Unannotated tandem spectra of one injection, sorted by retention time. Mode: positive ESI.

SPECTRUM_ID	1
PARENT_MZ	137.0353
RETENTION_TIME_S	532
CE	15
- 98.9561, 100
- 117.0797, 43
- 125.3681, 49
END

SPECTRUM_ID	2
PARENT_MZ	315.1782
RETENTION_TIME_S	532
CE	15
- 131.0251, 6
- 142.8637, 7
- 158.0921, 10
- 162.8272, 8
- 167.1386, 15
- 178.0782, 5
- 187.0716, 6
- 191.0867, 23
- 221.0277, 8
- 236.0414, 10
- 260.8560, 5
- 279.0196, 7
- 300.2295, 5
- 315.1774, 100
END

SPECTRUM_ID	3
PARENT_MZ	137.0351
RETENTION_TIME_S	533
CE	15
- 50.9113, 19
- 64.9152, 16
- 64.9519, 13
- 76.0006, 100
- 79.0126, 13
- 93.9036, 12
- 98.9557, 21
- 111.0299, 58
- 115.0065, 10
- 123.9381, 17
- 131.9820, 14
- 134.0119, 10
END

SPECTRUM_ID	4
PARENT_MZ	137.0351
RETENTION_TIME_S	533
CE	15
- 96.9556, 68
- 98.9536, 76
- 123.2285, 100
END

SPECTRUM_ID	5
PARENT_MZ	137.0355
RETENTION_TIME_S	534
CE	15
- 60.8913, 100
- 62.9456, 19
- 94.9567, 26
- 96.9423, 27
- 96.9504, 34
- 96.9560, 22
- 101.1306, 18
- 105.0791, 32
- 109.0280, 24
- 121.9291, 35
- 122.0534, 32
- 123.9061, 62
- 125.0970, 23
- 134.1674, 49
- 137.0344, 27
END

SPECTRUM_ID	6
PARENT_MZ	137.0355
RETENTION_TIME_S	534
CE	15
- 98.9540, 100
- 113.2405, 88
- 116.9370, 55
END

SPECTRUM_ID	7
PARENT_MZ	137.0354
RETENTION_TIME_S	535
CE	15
- 53.0792, 55
- 59.8918, 30
- 59.9967, 20
- 64.0298, 14
- 66.0667, 22
- 71.0580, 23
- 82.0240, 18
- 93.0043, 49
- 96.9537, 17
- 103.1119, 43
- 103.8616, 43
- 109.9210, 100
- 111.0313, 17
- 115.0188, 19
- 121.0795, 13
- 130.0686, 13
END

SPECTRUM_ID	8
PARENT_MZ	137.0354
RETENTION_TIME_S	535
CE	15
- 55.0291, 100
- 98.9514, 57
- 106.0038, 27
- 121.1267, 24
- 123.8991, 30
END

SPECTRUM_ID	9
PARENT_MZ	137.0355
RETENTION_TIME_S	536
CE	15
- 56.9450, 17
- 65.9871, 21
- 68.8999, 33
- 76.8955, 100
- 88.0667, 19
- 93.9835, 39
- 100.0223, 22
- 103.1114, 17
- 113.8598, 48
- 125.9076, 24
- 133.9995, 21
END

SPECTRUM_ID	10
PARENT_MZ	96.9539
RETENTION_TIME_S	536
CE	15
- 80.5173, 100
- 84.5794, 44
END

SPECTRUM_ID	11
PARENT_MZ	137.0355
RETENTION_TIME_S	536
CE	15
- 56.9263, 100
- 133.4154, 46
END

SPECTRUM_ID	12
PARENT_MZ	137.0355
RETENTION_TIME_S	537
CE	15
- 52.9836, 100
- 55.9270, 20
- 58.9046, 28
- 90.0867, 21
- 90.1112, 14
- 90.8690, 66
- 96.0062, 13
- 105.0469, 34
- 105.9431, 17
- 114.0409, 22
- 114.1201, 19
- 122.9183, 26
- 126.1207, 18
- 128.1257, 25
- 128.1315, 21
END

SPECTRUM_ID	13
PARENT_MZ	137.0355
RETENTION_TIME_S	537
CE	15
- 96.9548, 100
- 98.9544, 24
- 105.4261, 79
- 115.0468, 30
END

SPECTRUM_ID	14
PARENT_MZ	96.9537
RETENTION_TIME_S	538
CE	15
- 52.5263, 100
- 53.7298, 37
END

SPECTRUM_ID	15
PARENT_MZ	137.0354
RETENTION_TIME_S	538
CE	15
- 58.0155, 19
- 68.0634, 13
- 80.0519, 15
- 94.0733, 44
- 94.9880, 29
- 96.9555, 40
- 96.9677, 35
- 97.9281, 12
- 98.9536, 13
- 103.0125, 39
- 106.0650, 18
- 108.9796, 54
- 113.9685, 27
- 118.0838, 100
- 119.8504, 35
- 132.8573, 16
END

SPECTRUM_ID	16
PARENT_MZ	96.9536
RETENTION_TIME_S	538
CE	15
- 66.8769, 33
- 86.6165, 100
END

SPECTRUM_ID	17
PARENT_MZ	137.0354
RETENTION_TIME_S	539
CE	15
- 92.4495, 10
- 93.0183, 21
- 94.4786, 100
- 125.5517, 6
- 126.1893, 6
END

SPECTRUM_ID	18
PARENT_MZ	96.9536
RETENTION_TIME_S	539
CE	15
- 58.3823, 46
- 66.6492, 100
END

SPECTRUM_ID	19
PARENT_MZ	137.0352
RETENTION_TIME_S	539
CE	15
- 85.0834, 37
- 87.1130, 49
- 88.0241, 30
- 88.0804, 76
- 96.9539, 24
- 97.0904, 36
- 98.9557, 100
- 100.9739, 29
- 104.9478, 51
- 108.0474, 24
- 109.0321, 37
- 111.9785, 27
- 127.8916, 44
- 134.0852, 30
END

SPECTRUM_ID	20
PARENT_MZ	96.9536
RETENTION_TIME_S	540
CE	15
- 79.8176, 33
- 84.6632, 35
- 84.7032, 47
- 92.9824, 100
END

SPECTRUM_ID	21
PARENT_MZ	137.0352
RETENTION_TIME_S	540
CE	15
- 57.9274, 77
- 65.5012, 56
- 77.0314, 44
- 98.9541, 33
- 133.7991, 100
END

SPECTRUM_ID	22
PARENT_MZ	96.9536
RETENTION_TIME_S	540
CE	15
- 61.0633, 84
- 85.8642, 100
END

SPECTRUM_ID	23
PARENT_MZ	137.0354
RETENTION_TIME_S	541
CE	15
- 52.0587, 11
- 52.9639, 44
- 54.0358, 13
- 60.0814, 36
- 61.9526, 12
- 65.9891, 24
- 79.0107, 15
- 84.9081, 48
- 85.9119, 100
- 90.0014, 15
- 96.9551, 9
- 98.9516, 12
- 98.9555, 8
- 104.0643, 50
- 108.9960, 13
END

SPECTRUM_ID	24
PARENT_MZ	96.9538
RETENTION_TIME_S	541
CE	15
- 50.1835, 46
- 57.0167, 38
- 72.5169, 100
- 86.3970, 71
END

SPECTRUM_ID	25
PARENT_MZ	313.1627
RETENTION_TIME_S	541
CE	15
- 84.9524, 24
- 157.0447, 17
- 158.8821, 32
- 160.1047, 26
- 163.1446, 22
- 170.9680, 11
- 188.0675, 28
- 212.1971, 12
- 231.0370, 35
- 231.9924, 18
- 232.8925, 14
- 272.9042, 12
- 313.1617, 100
END

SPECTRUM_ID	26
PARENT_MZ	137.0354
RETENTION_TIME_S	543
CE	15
- 63.9163, 74
- 96.9567, 60
- 97.9610, 100
- 98.9535, 71
END

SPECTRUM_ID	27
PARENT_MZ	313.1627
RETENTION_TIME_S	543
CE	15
- 51.9316, 32
- 139.9797, 36
- 155.8554, 19
- 168.8724, 26
- 173.0908, 39
- 174.8981, 22
- 185.8884, 52
- 185.8944, 100
- 214.8695, 20
- 249.9172, 78
- 253.1340, 21
- 313.1641, 20
END

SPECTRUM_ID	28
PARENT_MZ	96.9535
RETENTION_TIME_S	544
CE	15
- 55.9418, 54
- 61.0001, 100
- 62.9665, 62
- 63.0750, 43
- 68.9489, 43
- 72.9764, 69
- 74.0866, 50
- 79.0413, 36
- 84.0264, 100
- 92.9318, 64
- 93.0786, 40
END

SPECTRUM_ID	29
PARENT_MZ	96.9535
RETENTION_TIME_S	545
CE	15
- 66.0223, 100
END

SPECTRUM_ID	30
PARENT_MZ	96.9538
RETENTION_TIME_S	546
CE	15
- 58.6767, 100
- 59.9449, 55
- 62.5161, 81
- 66.2990, 48
END

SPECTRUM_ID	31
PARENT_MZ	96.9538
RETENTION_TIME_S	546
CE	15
- 70.3461, 100
END

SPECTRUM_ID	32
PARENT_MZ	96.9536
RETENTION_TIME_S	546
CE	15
- 66.0217, 11
- 74.8975, 11
- 74.9036, 14
- 77.0448, 100
- 86.1227, 13
- 87.9601, 30
END

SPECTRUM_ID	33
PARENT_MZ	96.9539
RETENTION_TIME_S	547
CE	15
- 77.8884, 100
END

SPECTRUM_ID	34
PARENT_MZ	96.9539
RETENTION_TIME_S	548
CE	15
- 93.2022, 100
END

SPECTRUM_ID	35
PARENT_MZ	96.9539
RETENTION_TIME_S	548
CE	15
- 50.9747, 29
- 62.0945, 100
- 62.9631, 26
- 63.0785, 27
- 78.0148, 24
- 87.9104, 49
END

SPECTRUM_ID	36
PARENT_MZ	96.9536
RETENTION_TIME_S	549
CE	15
- 68.4558, 100
END

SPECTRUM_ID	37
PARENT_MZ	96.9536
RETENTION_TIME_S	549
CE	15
- 61.5250, 92
- 77.1939, 100
END

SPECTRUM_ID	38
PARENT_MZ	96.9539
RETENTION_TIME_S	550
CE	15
- 51.8185, 54
- 52.3722, 85
- 55.5395, 22
- 55.6245, 35
- 57.3231, 23
- 67.9164, 28
- 69.6255, 77
- 70.1058, 60
- 71.5064, 100
- 73.5784, 26
- 85.5620, 35
- 89.8572, 28
- 90.2834, 52
- 91.8626, 29
END

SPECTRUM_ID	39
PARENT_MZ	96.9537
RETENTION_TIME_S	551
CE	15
- 76.9086, 93
- 84.4354, 100
END

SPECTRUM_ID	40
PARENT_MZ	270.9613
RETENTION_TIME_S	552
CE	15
- 64.9889, 22
- 79.0453, 14
- 80.9666, 34
- 108.9969, 29
- 114.0852, 18
- 118.9414, 23
- 131.9243, 18
- 132.1734, 20
- 133.9441, 15
- 135.0129, 17
- 144.9760, 100
- 146.9714, 41
- 156.1386, 17
- 180.0495, 17
- 193.0971, 17
- 196.9675, 15
- 224.0625, 24
- 270.9641, 22
END

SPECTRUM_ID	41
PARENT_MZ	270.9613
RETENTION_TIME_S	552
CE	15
- 64.9899, 17
- 79.0480, 14
- 108.9996, 8
- 112.9487, 10
- 116.9407, 8
- 118.9416, 8
- 128.9610, 10
- 143.0750, 10
- 144.9761, 100
- 146.9714, 41
- 147.9249, 12
- 167.1714, 11
- 172.9931, 11
- 187.9023, 15
- 197.1270, 10
- 202.1662, 12
- 208.9673, 9
- 223.1419, 15
END

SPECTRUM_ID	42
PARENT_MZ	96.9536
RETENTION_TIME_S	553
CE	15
- 76.6656, 100
END

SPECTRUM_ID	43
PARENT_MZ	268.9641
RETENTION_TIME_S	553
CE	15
- 54.9255, 22
- 55.9107, 18
- 79.0104, 16
- 80.9667, 27
- 90.9868, 24
- 106.9234, 17
- 108.9983, 93
- 115.0866, 73
- 130.0437, 16
- 144.9765, 100
- 146.9727, 18
- 177.1851, 26
- 195.9883, 17
- 198.0533, 56
- 207.1936, 23
- 240.9020, 47
- 261.8825, 19
- 266.9376, 26
END

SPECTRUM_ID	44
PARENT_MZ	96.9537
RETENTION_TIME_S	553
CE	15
- 51.2630, 55
- 53.4686, 100
- 88.9048, 36
END

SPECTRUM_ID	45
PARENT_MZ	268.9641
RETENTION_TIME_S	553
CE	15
- 90.9882, 10
- 106.9707, 12
- 108.9999, 14
- 116.9427, 30
- 126.9633, 10
- 141.0653, 10
- 144.9759, 100
- 146.9716, 12
- 149.8960, 17
- 158.8878, 20
- 163.0677, 13
- 169.1985, 21
- 170.9908, 36
- 190.9321, 22
- 212.1197, 12
- 213.0280, 14
- 214.0334, 17
- 222.0593, 11
END

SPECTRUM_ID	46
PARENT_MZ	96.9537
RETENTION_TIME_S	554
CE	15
- 89.6022, 100
END

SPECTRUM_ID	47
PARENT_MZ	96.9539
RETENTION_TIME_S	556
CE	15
- 66.8997, 46
- 69.0560, 100
- 73.9971, 46
- 74.9726, 34
- 87.8904, 98
END

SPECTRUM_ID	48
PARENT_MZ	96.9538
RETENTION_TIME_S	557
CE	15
- 97.0290, 100
END

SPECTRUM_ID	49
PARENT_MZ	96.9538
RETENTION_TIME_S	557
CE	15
- 62.6703, 100
END

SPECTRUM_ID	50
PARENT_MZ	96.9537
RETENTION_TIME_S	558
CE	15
- 63.7617, 100
- 69.6676, 83
END

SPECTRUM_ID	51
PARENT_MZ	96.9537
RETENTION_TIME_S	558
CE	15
- 56.8082, 90
- 81.8436, 100
END

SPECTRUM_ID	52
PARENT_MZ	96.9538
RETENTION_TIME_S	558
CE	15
- 58.4945, 67
- 70.5921, 100
- 83.0901, 56
END

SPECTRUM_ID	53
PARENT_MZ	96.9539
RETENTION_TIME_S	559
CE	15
- 71.3785, 100
END

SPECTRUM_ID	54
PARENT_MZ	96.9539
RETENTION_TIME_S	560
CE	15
- 77.1274, 100
END

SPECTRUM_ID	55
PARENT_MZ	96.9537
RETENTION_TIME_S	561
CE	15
- 52.9007, 100
END

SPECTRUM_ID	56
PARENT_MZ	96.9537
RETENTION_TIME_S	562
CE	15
- 94.5508, 100
END

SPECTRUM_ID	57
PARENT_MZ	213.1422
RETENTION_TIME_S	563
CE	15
- 53.0429, 100
- 69.0578, 75
- 69.9284, 38
- 76.0810, 66
- 101.0056, 63
- 102.1011, 71
- 111.0244, 52
- 111.0376, 43
- 112.0169, 57
- 120.0475, 57
- 121.0689, 62
- 123.0015, 46
- 126.0911, 45
- 136.0012, 46
- 139.9022, 82
- 154.0884, 57
- 155.1842, 66
- 165.7963, 40
END

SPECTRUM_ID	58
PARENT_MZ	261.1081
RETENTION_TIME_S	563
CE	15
- 76.8987, 10
- 129.0625, 9
- 133.9033, 11
- 136.9296, 11
- 149.1097, 12
- 155.0072, 11
- 157.8868, 22
- 175.0411, 57
- 206.2385, 8
- 219.1346, 28
- 224.9361, 16
- 243.1004, 23
- 261.1069, 100
END

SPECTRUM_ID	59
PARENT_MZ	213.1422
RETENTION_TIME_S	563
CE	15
- 73.9368, 41
- 124.9593, 100
- 139.8303, 49
- 155.0427, 46
- 172.0795, 51
- 176.8310, 72
- 213.1420, 97
END

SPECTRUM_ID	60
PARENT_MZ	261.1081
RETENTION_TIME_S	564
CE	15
- 84.9524, 46
- 134.0500, 22
- 134.0907, 34
- 144.9068, 31
- 151.9161, 100
- 155.0802, 31
- 157.0956, 28
- 157.8806, 37
- 207.0172, 25
- 258.0650, 94
- 261.1107, 70
END

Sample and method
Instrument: Waters SYNAPT G2-S
